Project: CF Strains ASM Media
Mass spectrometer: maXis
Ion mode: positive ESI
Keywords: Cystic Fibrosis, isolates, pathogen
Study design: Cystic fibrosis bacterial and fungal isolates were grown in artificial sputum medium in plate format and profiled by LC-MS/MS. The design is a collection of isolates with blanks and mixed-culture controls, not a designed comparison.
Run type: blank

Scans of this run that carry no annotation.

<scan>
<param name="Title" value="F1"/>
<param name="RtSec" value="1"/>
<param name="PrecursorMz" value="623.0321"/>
<mz_values>131.0028 188.9843 268.9969 351.9615 393.9737 415.9703 455.9905 475.9982 477.9928 540.0067 541.0113 558.0154 559.0199 623.0315</mz_values>
<intensity_values>161 128 137 165 248 345 262 137 229 1000 172 255 127 771</intensity_values>
</scan>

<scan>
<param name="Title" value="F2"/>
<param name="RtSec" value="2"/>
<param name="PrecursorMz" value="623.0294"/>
<mz_values>289.9515 290.9204 309.9545 354.9418 393.9718 413.9677 415.9759 475.9948 477.9851 540.0060 541.0029 558.0200 620.8978 623.0289</mz_values>
<intensity_values>248 223 149 176 264 242 163 157 159 1000 250 225 145 855</intensity_values>
</scan>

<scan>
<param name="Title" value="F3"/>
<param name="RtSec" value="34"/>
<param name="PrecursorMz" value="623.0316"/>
<mz_values>204.9811 290.9285 292.9151 351.9587 355.9858 393.9730 413.9713 415.9758 475.9914 477.9863 540.0046 540.0668 558.0116 623.0309</mz_values>
<intensity_values>163 189 153 245 155 198 313 259 325 410 614 170 410 1000</intensity_values>
</scan>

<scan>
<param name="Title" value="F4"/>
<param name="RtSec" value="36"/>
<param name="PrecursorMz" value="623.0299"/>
<mz_values>287.9442 318.8805 331.9573 333.9641 351.9505 371.2227 393.9705 413.9700 476.0006 477.9953 519.8895 540.0021 558.0147 623.0294</mz_values>
<intensity_values>123 151 129 245 120 132 160 188 207 165 151 548 355 1000</intensity_values>
</scan>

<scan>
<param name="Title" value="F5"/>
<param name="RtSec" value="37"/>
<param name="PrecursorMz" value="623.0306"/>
<mz_values>125.9942 135.0031 170.0360 285.9625 289.9480 393.9649 413.9761 415.9736 455.9834 475.9931 477.9912 540.0071 558.0141 623.0306</mz_values>
<intensity_values>135 124 138 170 163 184 207 198 158 322 345 781 426 1000</intensity_values>
</scan>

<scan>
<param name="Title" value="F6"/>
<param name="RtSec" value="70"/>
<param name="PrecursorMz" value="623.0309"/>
<mz_values>329.9849 393.9686 396.9470 415.9732 425.0347 455.9820 475.9928 477.9901 521.3362 540.0037 541.0001 558.0148 558.1328 623.0314</mz_values>
<intensity_values>179 218 184 228 202 264 212 202 210 984 173 445 179 1000</intensity_values>
</scan>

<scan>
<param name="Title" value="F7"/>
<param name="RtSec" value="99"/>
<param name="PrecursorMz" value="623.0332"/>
<mz_values>248.7421 248.9145 334.9435 351.9586 393.9662 410.1076 413.9760 415.9700 444.9967 455.9850 477.9832 540.0065 558.0194 623.0295</mz_values>
<intensity_values>264 231 227 384 679 227 268 532 241 401 806 1000 405 993</intensity_values>
</scan>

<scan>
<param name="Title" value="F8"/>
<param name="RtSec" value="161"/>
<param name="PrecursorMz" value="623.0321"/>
<mz_values>214.8038 247.9995 269.9489 287.9443 331.9544 351.9573 393.9637 415.9749 455.9870 475.9886 477.9910 540.0059 558.0106 623.0367</mz_values>
<intensity_values>323 276 268 311 323 288 311 272 436 420 506 1000 576 941</intensity_values>
</scan>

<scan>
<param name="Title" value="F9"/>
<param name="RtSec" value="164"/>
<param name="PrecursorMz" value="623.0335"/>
<mz_values>227.9882 289.9486 371.9604 393.9676 412.8698 413.9714 415.9794 467.1291 475.9944 477.9903 480.0067 540.0062 558.0168 623.0316</mz_values>
<intensity_values>169 184 172 397 169 253 202 210 205 270 184 528 177 1000</intensity_values>
</scan>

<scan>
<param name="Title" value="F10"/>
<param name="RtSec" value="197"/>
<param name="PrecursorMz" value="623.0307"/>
<mz_values>84.0462 135.0053 185.9468 267.9374 393.9693 403.9594 475.9906 477.9876 513.0182 540.0081 541.0059 558.0200 558.1045 623.0309</mz_values>
<intensity_values>211 214 192 197 321 186 270 324 217 625 290 296 206 1000</intensity_values>
</scan>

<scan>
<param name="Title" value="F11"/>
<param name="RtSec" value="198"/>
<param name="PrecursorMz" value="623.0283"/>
<mz_values>170.9704 257.0652 353.9598 393.9752 401.1956 456.9937 477.9945 478.9880 483.0382 496.0078 518.9608 540.0053 558.0207 623.0334</mz_values>
<intensity_values>169 175 238 258 180 172 346 216 205 202 180 623 294 1000</intensity_values>
</scan>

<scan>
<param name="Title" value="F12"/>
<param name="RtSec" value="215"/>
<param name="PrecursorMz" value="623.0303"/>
<mz_values>223.0180 232.0641 329.9525 331.9415 353.9522 371.9622 393.9663 413.9633 475.9916 540.0075 541.0074 558.0205 608.3849 623.0321</mz_values>
<intensity_values>125 127 134 200 178 129 142 132 173 1000 161 134 134 543</intensity_values>
</scan>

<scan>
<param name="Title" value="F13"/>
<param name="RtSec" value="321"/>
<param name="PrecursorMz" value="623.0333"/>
<mz_values>100.9542 186.9622 283.0341 290.9374 309.9546 331.9543 332.9348 354.8656 475.9912 477.8535 478.9901 540.0109 558.0068 623.0317</mz_values>
<intensity_values>233 150 158 147 212 207 165 147 333 158 269 509 427 1000</intensity_values>
</scan>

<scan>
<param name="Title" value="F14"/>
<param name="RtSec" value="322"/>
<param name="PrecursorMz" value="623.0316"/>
<mz_values>268.9310 292.9242 351.9575 353.9510 393.9683 413.9894 455.9873 475.9947 477.9858 520.0756 540.0105 541.0185 558.0197 623.0318</mz_values>
<intensity_values>211 304 244 211 436 307 310 472 353 224 934 231 347 1000</intensity_values>
</scan>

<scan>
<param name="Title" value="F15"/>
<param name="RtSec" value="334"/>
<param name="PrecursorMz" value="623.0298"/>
<mz_values>130.9686 161.0948 285.9476 309.1640 455.9660 476.0018 477.9876 491.1060 521.0188 540.0068 541.0093 559.0163 621.4166 623.0306</mz_values>
<intensity_values>239 228 278 255 217 232 312 236 224 380 289 300 1000 875</intensity_values>
</scan>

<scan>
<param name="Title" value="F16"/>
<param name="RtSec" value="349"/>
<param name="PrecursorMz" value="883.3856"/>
<mz_values>100.9461 135.0238 159.9715 288.0117 378.3303 407.1460 453.1897 453.2475 454.1872 455.1927 506.7658 515.2361 543.7160 656.9758</mz_values>
<intensity_values>99 117 115 103 101 94 1000 165 144 135 92 94 115 94</intensity_values>
</scan>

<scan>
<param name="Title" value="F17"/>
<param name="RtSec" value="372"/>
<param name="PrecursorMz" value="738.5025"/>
<mz_values>164.0069 277.1307 301.1051 304.9843 307.1021 324.1544 335.8975 355.0605 366.1619 390.9617 417.0773 437.1927 438.2024 738.5032</mz_values>
<intensity_values>201 125 121 121 173 125 142 128 163 182 158 1000 404 300</intensity_values>
</scan>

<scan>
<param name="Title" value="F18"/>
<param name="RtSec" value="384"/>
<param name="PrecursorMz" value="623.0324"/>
<mz_values>105.9846 329.9489 353.9672 356.9504 393.9784 455.2234 455.9902 478.9815 527.0937 535.2990 540.0040 558.0157 621.1996 623.0294</mz_values>
<intensity_values>214 211 214 201 363 188 300 211 181 198 1000 363 270 759</intensity_values>
</scan>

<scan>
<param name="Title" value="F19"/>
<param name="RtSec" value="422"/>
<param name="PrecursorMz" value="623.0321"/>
<mz_values>97.1009 277.2184 337.1991 354.9440 396.9664 412.0582 455.9813 475.9998 477.9892 495.1317 540.0141 558.0210 619.3926 623.0295</mz_values>
<intensity_values>333 354 277 297 292 297 323 339 764 303 1000 713 339 810</intensity_values>
</scan>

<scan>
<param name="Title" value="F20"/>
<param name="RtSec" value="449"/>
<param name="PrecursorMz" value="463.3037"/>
<mz_values>84.0099 87.0431 157.0412 163.1376 187.0874 214.2161 215.0869 231.1388 276.1938 301.1950 313.2392 371.2654 377.1919 463.3030</mz_values>
<intensity_values>135 164 109 106 133 117 151 117 117 120 135 131 111 1000</intensity_values>
</scan>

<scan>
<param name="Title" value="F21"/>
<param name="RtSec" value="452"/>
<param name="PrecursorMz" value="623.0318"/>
<mz_values>80.9481 123.1143 164.9348 278.9422 308.9335 342.7079 345.2369 455.9874 456.0213 477.9924 479.0405 540.0027 621.4379 623.0238</mz_values>
<intensity_values>274 265 307 288 270 260 265 298 260 400 270 912 344 1000</intensity_values>
</scan>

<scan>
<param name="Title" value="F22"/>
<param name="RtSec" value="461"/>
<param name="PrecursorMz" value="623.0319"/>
<mz_values>125.9893 162.0828 206.9868 220.9597 221.0542 247.0270 455.9883 457.9809 477.9896 540.0089 558.0204 602.0249 619.4513 623.0325</mz_values>
<intensity_values>169 158 180 161 169 175 397 200 369 313 343 163 183 1000</intensity_values>
</scan>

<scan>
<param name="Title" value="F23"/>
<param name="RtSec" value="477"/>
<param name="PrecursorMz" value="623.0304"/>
<mz_values>126.0921 155.1140 317.0822 354.9370 393.9696 394.9564 415.9781 475.9904 540.0098 559.1486 619.3836 619.4460 620.4494 623.0350</mz_values>
<intensity_values>246 284 241 276 383 258 543 375 758 289 272 431 362 1000</intensity_values>
</scan>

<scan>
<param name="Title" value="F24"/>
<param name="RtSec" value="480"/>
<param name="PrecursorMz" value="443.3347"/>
<mz_values>102.0920 121.1154 134.9986 166.1012 176.0662 184.9861 186.0854 195.1304 229.2297 233.1225 261.1260 277.8016 352.6750 443.3307</mz_values>
<intensity_values>100 68 71 76 68 56 61 73 109 97 70 70 88 1000</intensity_values>
</scan>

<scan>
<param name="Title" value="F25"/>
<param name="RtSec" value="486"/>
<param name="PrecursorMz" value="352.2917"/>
<mz_values>86.0924 90.0640 96.0851 109.1036 178.0100 184.0731 184.8805 185.0754 227.1366 264.2682 265.2692 266.2710 331.2973 334.1364</mz_values>
<intensity_values>86 78 83 104 78 1000 71 157 82 647 160 128 73 71</intensity_values>
</scan>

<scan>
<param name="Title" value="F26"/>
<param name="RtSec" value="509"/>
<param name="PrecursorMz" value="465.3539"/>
<mz_values>82.9690 102.0938 113.9632 150.0094 171.1342 184.0785 224.0820 311.2935 349.2038 360.1650 368.3472 422.2524 443.3250 465.3569</mz_values>
<intensity_values>205 223 190 227 194 278 190 194 198 212 1000 242 212 952</intensity_values>
</scan>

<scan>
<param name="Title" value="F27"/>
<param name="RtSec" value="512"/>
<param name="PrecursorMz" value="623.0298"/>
<mz_values>110.1046 124.0004 206.9756 265.2666 282.2755 287.9479 289.9483 450.7772 475.9912 477.9883 524.6645 540.0054 558.0088 623.0363</mz_values>
<intensity_values>537 463 530 396 389 376 658 396 409 376 396 1000 463 812</intensity_values>
</scan>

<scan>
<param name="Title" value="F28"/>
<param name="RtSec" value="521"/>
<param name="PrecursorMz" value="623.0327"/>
<mz_values>89.0557 227.9613 249.9915 256.1006 290.8765 337.1592 341.3000 455.9832 473.2976 475.9988 477.9915 540.0062 558.0290 623.0290</mz_values>
<intensity_values>312 277 277 294 273 290 277 333 320 550 355 740 355 1000</intensity_values>
</scan>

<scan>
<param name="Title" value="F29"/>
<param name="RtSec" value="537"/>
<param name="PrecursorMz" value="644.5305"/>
<mz_values>121.0104 140.0853 178.0764 211.1980 229.1454 254.2495 264.2686 284.2641 305.1579 310.1508 339.1735 441.7532 469.1122 644.5321</mz_values>
<intensity_values>230 226 240 244 253 244 240 286 267 258 286 313 355 1000</intensity_values>
</scan>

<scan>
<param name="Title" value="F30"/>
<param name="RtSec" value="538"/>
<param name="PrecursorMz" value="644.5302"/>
<mz_values>133.0931 193.0755 199.0738 264.2701 286.3157 302.1860 345.1857 371.1643 406.8701 408.3028 487.7119 559.5485 625.4243 644.5283</mz_values>
<intensity_values>337 420 271 586 348 287 298 287 260 265 254 254 331 1000</intensity_values>
</scan>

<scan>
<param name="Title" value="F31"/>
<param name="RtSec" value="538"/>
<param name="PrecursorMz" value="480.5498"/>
<mz_values>121.1045 141.0139 164.9299 175.1259 184.1328 204.9787 254.2719 255.9514 262.0938 282.2691 299.0565 320.1871 437.2154 480.5496</mz_values>
<intensity_values>96 143 96 103 103 127 145 116 91 112 98 105 125 1000</intensity_values>
</scan>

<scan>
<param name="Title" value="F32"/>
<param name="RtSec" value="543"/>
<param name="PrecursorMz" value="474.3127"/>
<mz_values>184.0677 191.1025 202.1026 225.1724 230.0909 233.1616 250.0617 251.0644 251.9595 306.1248 362.1904 363.1868 471.3574 472.3661</mz_values>
<intensity_values>130 111 118 125 121 106 629 187 154 470 1000 199 123 137</intensity_values>
</scan>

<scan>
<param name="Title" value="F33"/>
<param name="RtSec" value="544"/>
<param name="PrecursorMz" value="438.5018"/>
<mz_values>117.9573 194.0401 228.1559 228.2340 230.1359 242.2480 270.3113 283.2711 307.1502 341.2993 373.8774 377.1786 402.6617 438.5003</mz_values>
<intensity_values>70 94 85 79 107 72 81 72 92 96 94 77 74 1000</intensity_values>
</scan>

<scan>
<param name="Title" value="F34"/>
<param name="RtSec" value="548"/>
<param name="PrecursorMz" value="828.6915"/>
<mz_values>168.1183 184.0741 185.0753 252.2617 264.2669 264.3113 265.2743 266.2831 630.6155 631.6244 648.6245 649.6263 771.4853 811.6874</mz_values>
<intensity_values>150 1000 204 227 532 152 241 231 551 176 393 275 176 200</intensity_values>
</scan>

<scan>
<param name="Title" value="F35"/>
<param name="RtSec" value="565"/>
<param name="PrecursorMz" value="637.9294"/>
<mz_values>87.0432 121.1043 200.1181 203.1270 264.2675 265.2740 284.2793 339.2877 511.0932 576.9802 586.5983 602.5802 603.5396 620.6041</mz_values>
<intensity_values>1000 233 203 409 652 257 220 307 206 216 206 439 348 334</intensity_values>
</scan>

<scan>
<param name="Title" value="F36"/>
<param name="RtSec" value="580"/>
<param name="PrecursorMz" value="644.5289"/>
<mz_values>73.0303 87.0468 99.0796 115.0736 133.0655 136.0608 198.1855 202.0775 227.1128 377.1641 627.4587 640.9397 643.0248 644.5336</mz_values>
<intensity_values>428 368 357 297 346 330 368 357 451 302 302 412 346 1000</intensity_values>
</scan>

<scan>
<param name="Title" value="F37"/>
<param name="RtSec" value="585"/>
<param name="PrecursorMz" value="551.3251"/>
<mz_values>97.1010 177.1148 283.3219 299.1010 335.1584 374.7975 390.4118 407.2027 464.0498 494.5636 530.3488 532.3832 535.4996 551.3269</mz_values>
<intensity_values>153 133 125 123 125 163 123 151 135 140 168 125 131 1000</intensity_values>
</scan>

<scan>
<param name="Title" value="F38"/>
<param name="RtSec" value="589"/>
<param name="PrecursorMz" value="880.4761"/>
<mz_values>257.9586 283.0141 283.9914 303.9893 305.9799 306.0248 306.9827 411.3446 603.5555 721.4827 780.5419 781.5566 828.5664 880.4783</mz_values>
<intensity_values>175 191 113 189 1000 148 213 111 113 127 197 189 113 548</intensity_values>
</scan>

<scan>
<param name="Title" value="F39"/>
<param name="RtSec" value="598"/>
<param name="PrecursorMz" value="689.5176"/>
<mz_values>165.1776 176.1374 184.0727 233.1741 282.2790 417.2481 549.4982 563.2691 584.4011 686.4335 687.4475 687.5137 687.6268 689.5165</mz_values>
<intensity_values>128 168 193 142 126 140 191 130 126 126 166 156 138 1000</intensity_values>
</scan>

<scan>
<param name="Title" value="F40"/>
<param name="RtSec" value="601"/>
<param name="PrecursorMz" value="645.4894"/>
<mz_values>93.0674 115.0737 133.0861 157.1158 245.8008 264.2671 429.1144 429.2586 456.3484 482.3922 618.8392 642.6063 643.5334 645.4873</mz_values>
<intensity_values>137 126 141 148 132 128 170 141 152 126 141 148 298 1000</intensity_values>
</scan>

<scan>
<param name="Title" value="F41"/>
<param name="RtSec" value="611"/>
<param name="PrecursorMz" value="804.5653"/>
<mz_values>117.0881 118.0915 158.9676 175.1300 184.0750 186.1256 215.1423 233.1785 244.1641 264.1768 273.1824 302.7044 745.4839 747.4906</mz_values>
<intensity_values>289 279 181 437 1000 334 193 354 203 178 374 203 271 372</intensity_values>
</scan>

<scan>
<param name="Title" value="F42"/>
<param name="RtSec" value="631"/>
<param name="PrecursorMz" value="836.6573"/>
<mz_values>117.0912 146.9846 156.0934 175.1364 184.0741 195.1747 215.1508 233.1710 242.1680 601.9550 721.4912 780.5467 781.5461 836.6531</mz_values>
<intensity_values>156 128 156 248 567 136 128 144 159 132 179 482 236 1000</intensity_values>
</scan>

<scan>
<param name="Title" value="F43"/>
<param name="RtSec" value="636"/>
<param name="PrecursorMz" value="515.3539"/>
<mz_values>82.9255 97.0988 119.0892 163.1473 197.1566 258.2711 294.3000 296.8049 301.8121 323.1418 325.7232 461.3124 512.4825 515.3560</mz_values>
<intensity_values>135 122 148 105 139 131 118 122 111 109 120 107 107 1000</intensity_values>
</scan>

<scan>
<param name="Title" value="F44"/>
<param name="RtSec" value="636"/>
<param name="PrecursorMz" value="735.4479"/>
<mz_values>125.1005 126.8676 157.1230 164.0058 184.0748 185.0828 242.2728 451.3801 617.5097 619.5289 620.5540 732.8427 733.4144 735.4554</mz_values>
<intensity_values>167 156 240 279 1000 183 135 156 245 142 172 144 146 572</intensity_values>
</scan>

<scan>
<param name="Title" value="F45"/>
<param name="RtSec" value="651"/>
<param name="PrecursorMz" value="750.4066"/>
<mz_values>107.0907 137.1017 195.0999 362.2776 505.3851 566.6335 591.3804 701.3520 708.9214 709.3818 710.3788 711.3761 712.3888 747.4938</mz_values>
<intensity_values>117 125 119 123 112 125 131 115 135 1000 490 340 144 133</intensity_values>
</scan>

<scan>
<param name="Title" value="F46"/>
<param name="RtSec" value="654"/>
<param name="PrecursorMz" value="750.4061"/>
<mz_values>88.0511 164.0018 241.1575 397.9496 488.3438 604.5232 611.5128 611.5472 709.3821 710.3836 711.3751 712.3779 746.8391 748.5108</mz_values>
<intensity_values>81 69 68 66 72 73 75 82 1000 447 279 103 70 99</intensity_values>
</scan>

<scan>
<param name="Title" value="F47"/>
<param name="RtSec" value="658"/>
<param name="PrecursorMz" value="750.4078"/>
<mz_values>135.1165 184.0701 185.0781 307.2799 356.2941 616.5656 620.5320 695.3509 709.3806 710.3853 711.3830 711.5275 712.3819 747.5009</mz_values>
<intensity_values>46 84 54 46 49 61 56 50 1000 314 325 50 229 64</intensity_values>
</scan>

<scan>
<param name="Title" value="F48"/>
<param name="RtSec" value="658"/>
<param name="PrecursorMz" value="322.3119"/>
<mz_values>86.0980 97.0507 110.0609 122.0953 124.0713 140.1065 156.8594 199.1018 201.0418 223.1342 264.2331 282.3258 294.3075 322.3091</mz_values>
<intensity_values>125 308 114 85 58 96 71 164 91 106 100 133 104 1000</intensity_values>
</scan>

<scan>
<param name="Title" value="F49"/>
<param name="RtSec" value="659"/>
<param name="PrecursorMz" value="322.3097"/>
<mz_values>80.9489 89.1194 97.0526 102.1079 110.0587 111.0661 112.0635 124.0800 151.1046 154.1646 192.8764 199.0314 213.1146 322.3109</mz_values>
<intensity_values>64 56 147 55 125 65 68 53 53 67 53 58 68 1000</intensity_values>
</scan>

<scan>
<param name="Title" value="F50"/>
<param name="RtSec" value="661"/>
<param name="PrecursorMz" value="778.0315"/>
<mz_values>145.0888 158.1341 575.5124 597.4844 610.0048 616.5717 620.5268 711.2302 721.1569 721.4786 722.4774 723.4924 770.3260 775.6107</mz_values>
<intensity_values>164 182 161 386 170 199 167 202 199 1000 280 233 196 248</intensity_values>
</scan>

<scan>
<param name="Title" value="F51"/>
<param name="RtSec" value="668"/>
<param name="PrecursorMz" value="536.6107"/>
<mz_values>102.1260 157.0335 254.2838 264.2688 269.3093 281.2935 282.2781 283.2856 299.3031 300.2985 307.2657 493.5548 533.3328 536.6070</mz_values>
<intensity_values>85 84 140 132 87 249 1000 209 162 81 103 84 105 173</intensity_values>
</scan>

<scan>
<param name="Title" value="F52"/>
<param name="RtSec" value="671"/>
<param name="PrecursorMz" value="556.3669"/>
<mz_values>90.9735 137.0570 162.0497 202.0572 203.1324 242.1737 255.2800 257.7570 258.3158 282.3190 284.3259 291.0793 554.4332 554.8358</mz_values>
<intensity_values>908 846 815 938 923 969 938 969 892 1000 831 846 1000 1000</intensity_values>
</scan>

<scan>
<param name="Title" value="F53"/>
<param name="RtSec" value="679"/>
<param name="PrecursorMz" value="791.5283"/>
<mz_values>147.0896 157.1221 164.0057 177.1165 216.1699 293.6927 333.0062 353.2262 651.5259 747.5079 789.0278 789.0670 789.5176 791.5277</mz_values>
<intensity_values>224 586 616 295 254 228 250 243 351 216 243 332 228 1000</intensity_values>
</scan>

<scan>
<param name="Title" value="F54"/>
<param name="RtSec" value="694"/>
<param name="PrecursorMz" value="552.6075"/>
<mz_values>107.0720 132.9919 175.0308 176.0844 254.2840 264.2621 270.3181 271.2766 282.3167 299.0628 311.3040 339.3891 494.5642 550.6275</mz_values>
<intensity_values>209 235 199 205 391 205 293 209 212 195 192 192 394 1000</intensity_values>
</scan>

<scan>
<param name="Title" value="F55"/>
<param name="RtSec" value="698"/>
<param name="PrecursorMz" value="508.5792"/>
<mz_values>72.9265 152.9524 187.0623 241.2681 256.2594 256.3028 262.1026 267.8005 283.2722 465.5188 469.3682 505.5352 506.5683 508.5799</mz_values>
<intensity_values>57 68 58 59 74 99 51 51 55 53 61 57 79 1000</intensity_values>
</scan>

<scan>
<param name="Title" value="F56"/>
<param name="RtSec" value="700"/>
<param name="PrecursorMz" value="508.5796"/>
<mz_values>125.1339 228.2263 242.2852 252.2276 256.2612 256.2991 268.3247 282.3151 283.2648 285.3010 355.2959 490.5286 493.5552 508.5802</mz_values>
<intensity_values>50 51 52 54 89 52 53 53 85 52 54 65 54 1000</intensity_values>
</scan>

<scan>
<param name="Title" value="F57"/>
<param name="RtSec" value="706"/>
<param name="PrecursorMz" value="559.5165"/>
<mz_values>129.0986 157.1182 200.0310 215.1595 219.1021 222.1402 288.2413 326.0537 392.8858 399.0168 400.2168 478.2010 500.3871 559.5183</mz_values>
<intensity_values>126 115 133 115 151 151 122 122 167 115 122 155 119 1000</intensity_values>
</scan>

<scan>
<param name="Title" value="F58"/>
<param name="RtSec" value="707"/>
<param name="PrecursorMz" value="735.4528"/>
<mz_values>151.8386 156.0933 162.9952 164.0121 184.0677 185.0807 203.1270 304.9736 312.0473 333.0108 412.3206 499.3561 640.2950 735.4507</mz_values>
<intensity_values>97 97 122 146 153 115 112 99 103 133 103 121 97 1000</intensity_values>
</scan>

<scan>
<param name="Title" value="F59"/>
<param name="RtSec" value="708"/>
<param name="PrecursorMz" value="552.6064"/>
<mz_values>79.1058 161.0822 268.2973 270.3091 282.2883 282.3155 284.3029 297.3295 323.0028 327.2357 495.5654 534.5582 550.5808 550.6271</mz_values>
<intensity_values>93 109 98 116 111 162 114 114 102 102 98 95 160 1000</intensity_values>
</scan>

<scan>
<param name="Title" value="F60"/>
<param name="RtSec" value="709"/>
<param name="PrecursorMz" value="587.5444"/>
<mz_values>157.1229 248.1307 306.1267 362.1835 373.2011 419.2565 474.3109 528.4401 546.0168 584.5772 585.2599 585.5004 585.6110 587.5494</mz_values>
<intensity_values>98 108 110 125 102 106 581 116 127 96 104 106 98 1000</intensity_values>
</scan>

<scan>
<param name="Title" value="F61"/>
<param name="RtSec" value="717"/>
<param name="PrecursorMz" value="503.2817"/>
<mz_values>160.0371 175.0283 216.9155 242.1834 245.1156 305.9465 330.1658 457.2764 458.2909 500.5118 501.3292 501.3902 501.5141 503.2793</mz_values>
<intensity_values>115 113 135 117 117 113 117 310 126 150 115 135 119 1000</intensity_values>
</scan>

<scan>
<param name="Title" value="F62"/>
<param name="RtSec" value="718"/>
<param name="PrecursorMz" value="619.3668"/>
<mz_values>186.9950 231.9798 235.1179 342.9108 348.9520 398.8309 415.9784 504.0677 515.3860 540.0076 574.3615 596.3990 617.5895 619.3630</mz_values>
<intensity_values>112 110 143 122 118 133 120 131 112 137 150 120 127 1000</intensity_values>
</scan>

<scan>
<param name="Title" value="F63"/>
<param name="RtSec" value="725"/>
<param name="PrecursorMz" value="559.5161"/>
<mz_values>181.9488 216.9209 260.9940 299.0183 299.1558 300.0676 316.8872 348.3241 505.9207 515.3127 532.5525 556.3735 557.4380 559.5159</mz_values>
<intensity_values>109 119 113 107 99 113 103 121 93 403 105 105 141 1000</intensity_values>
</scan>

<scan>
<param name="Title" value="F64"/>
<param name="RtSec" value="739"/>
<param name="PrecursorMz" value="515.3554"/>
<mz_values>114.8928 117.0893 218.9232 256.2617 257.2673 283.2700 284.2600 336.7969 337.9560 411.2791 415.8084 440.9646 513.5159 515.3541</mz_values>
<intensity_values>168 168 130 215 144 229 162 138 141 133 162 138 138 1000</intensity_values>
</scan>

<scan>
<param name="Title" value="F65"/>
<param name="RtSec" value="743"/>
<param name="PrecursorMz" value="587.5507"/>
<mz_values>90.9758 139.1155 157.1261 290.9585 319.2278 352.1754 383.1372 433.1603 525.5311 531.4764 555.5500 578.2146 585.5298 587.5496</mz_values>
<intensity_values>95 125 100 98 116 113 129 100 102 104 134 98 111 1000</intensity_values>
</scan>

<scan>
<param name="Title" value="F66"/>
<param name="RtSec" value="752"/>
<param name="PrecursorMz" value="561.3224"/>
<mz_values>213.0185 243.2453 259.9189 310.3007 314.2525 318.9922 327.2137 333.0467 372.7406 495.7905 558.0949 559.3809 559.5153 561.3239</mz_values>
<intensity_values>137 144 147 178 159 125 120 137 149 120 183 709 482 1000</intensity_values>
</scan>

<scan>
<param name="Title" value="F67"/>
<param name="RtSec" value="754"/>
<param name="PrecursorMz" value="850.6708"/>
<mz_values>242.2793 345.1519 465.2621 479.3189 481.2706 505.2323 597.4927 636.5331 721.4816 741.4161 780.5541 781.5452 804.0375 850.6770</mz_values>
<intensity_values>82 77 81 77 89 81 87 93 82 97 122 153 77 1000</intensity_values>
</scan>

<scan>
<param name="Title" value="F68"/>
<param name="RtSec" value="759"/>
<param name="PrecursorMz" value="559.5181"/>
<mz_values>87.0414 117.9556 242.2799 284.2802 296.3370 457.2849 474.2850 515.3221 516.3381 536.3543 556.5775 557.4364 557.5239 559.5159</mz_values>
<intensity_values>135 108 104 110 108 110 114 160 233 139 154 119 119 1000</intensity_values>
</scan>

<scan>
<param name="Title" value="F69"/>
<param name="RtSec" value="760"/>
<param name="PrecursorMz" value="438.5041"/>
<mz_values>116.1063 129.1464 135.0009 185.1488 194.0438 214.2529 240.1467 270.3113 298.3184 371.1705 381.2798 436.4019 436.4392 438.5038</mz_values>
<intensity_values>99 74 149 92 96 99 96 99 76 76 107 87 74 1000</intensity_values>
</scan>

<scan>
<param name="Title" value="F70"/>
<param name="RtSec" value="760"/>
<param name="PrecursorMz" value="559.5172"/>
<mz_values>87.0425 158.9630 162.0581 315.1390 397.1302 415.2374 425.0405 498.0127 515.3107 516.3400 517.3473 557.4329 557.5881 559.5200</mz_values>
<intensity_values>263 256 195 191 184 159 202 159 592 162 159 159 155 1000</intensity_values>
</scan>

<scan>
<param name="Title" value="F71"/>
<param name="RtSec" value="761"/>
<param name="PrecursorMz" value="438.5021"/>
<mz_values>133.0884 153.0954 161.0118 168.9002 202.9884 214.2538 249.1124 282.1621 293.1321 339.1076 368.6692 395.1985 398.9775 438.5033</mz_values>
<intensity_values>82 50 51 51 61 83 57 74 78 96 76 61 51 1000</intensity_values>
</scan>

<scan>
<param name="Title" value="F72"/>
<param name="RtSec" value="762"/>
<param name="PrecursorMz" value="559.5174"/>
<mz_values>189.0064 203.1386 258.0545 304.3008 306.2841 316.1413 327.3404 345.0009 414.2689 457.2793 495.5437 515.3246 554.5938 559.5173</mz_values>
<intensity_values>100 83 93 88 82 94 100 89 108 105 89 170 105 1000</intensity_values>
</scan>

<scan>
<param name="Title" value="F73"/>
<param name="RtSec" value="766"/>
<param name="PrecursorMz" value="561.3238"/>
<mz_values>121.0713 243.0964 258.1688 264.9296 416.2729 485.3426 491.3211 499.4441 515.3256 515.3708 516.3121 559.3792 559.5132 561.3231</mz_values>
<intensity_values>120 113 109 141 134 113 111 107 151 132 113 1000 933 713</intensity_values>
</scan>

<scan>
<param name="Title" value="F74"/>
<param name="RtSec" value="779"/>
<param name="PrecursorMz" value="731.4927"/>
<mz_values>551.3143 685.4346 686.4406 687.4449 688.4463 690.4489</mz_values>
<intensity_values>44 114 1000 747 271 41</intensity_values>
</scan>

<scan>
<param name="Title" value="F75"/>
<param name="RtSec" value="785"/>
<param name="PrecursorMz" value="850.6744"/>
<mz_values>89.0558 184.1054 188.1248 189.1158 190.1314 549.2471 597.4881 629.0038 721.4675 721.5302 722.4857 780.5465 781.5556 850.6754</mz_values>
<intensity_values>94 91 89 107 89 106 124 92 109 97 210 336 117 1000</intensity_values>
</scan>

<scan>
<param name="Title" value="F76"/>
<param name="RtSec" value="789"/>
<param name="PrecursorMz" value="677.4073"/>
<mz_values>216.9214 226.9419 415.4225 439.2058 495.2667 522.9720 551.3248 552.3321 607.3936 608.3930 663.4517 664.4496 674.6080 677.4114</mz_values>
<intensity_values>131 110 114 308 488 103 1000 556 790 163 344 306 196 390</intensity_values>
</scan>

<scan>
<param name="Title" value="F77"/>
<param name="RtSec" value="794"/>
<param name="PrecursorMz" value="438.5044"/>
<mz_values>109.0973 130.9985 163.0159 184.8863 189.0038 203.0396 211.0307 227.0561 256.2665 301.0641 336.1385 338.3397 344.1599 438.5038</mz_values>
<intensity_values>112 158 127 68 84 72 78 141 99 70 61 114 86 1000</intensity_values>
</scan>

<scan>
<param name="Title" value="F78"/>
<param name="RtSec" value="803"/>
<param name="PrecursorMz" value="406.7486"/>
<mz_values>114.9714 124.9962 130.1102 139.1434 163.0194 184.0794 227.0588 263.2372 333.1479 335.1669 336.1693 337.1647 351.1548 353.1789</mz_values>
<intensity_values>166 244 164 213 424 213 185 173 290 1000 220 258 225 265</intensity_values>
</scan>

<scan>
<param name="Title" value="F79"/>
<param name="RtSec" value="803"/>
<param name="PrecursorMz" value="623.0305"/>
<mz_values>204.9785 217.1235 269.9328 313.8444 331.9671 349.9586 359.9993 393.9712 394.0414 463.1551 472.1090 478.0026 540.0148 623.0288</mz_values>
<intensity_values>186 184 245 146 144 176 210 237 192 165 160 442 1000 726</intensity_values>
</scan>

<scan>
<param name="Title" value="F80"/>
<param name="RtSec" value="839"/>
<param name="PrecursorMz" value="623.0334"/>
<mz_values>169.0190 309.9546 311.9512 393.9697 413.9840 415.9727 455.9923 457.9913 475.9892 477.9881 540.0064 541.0121 558.0162 623.0297</mz_values>
<intensity_values>214 247 192 255 247 195 366 358 279 702 1000 596 450 883</intensity_values>
</scan>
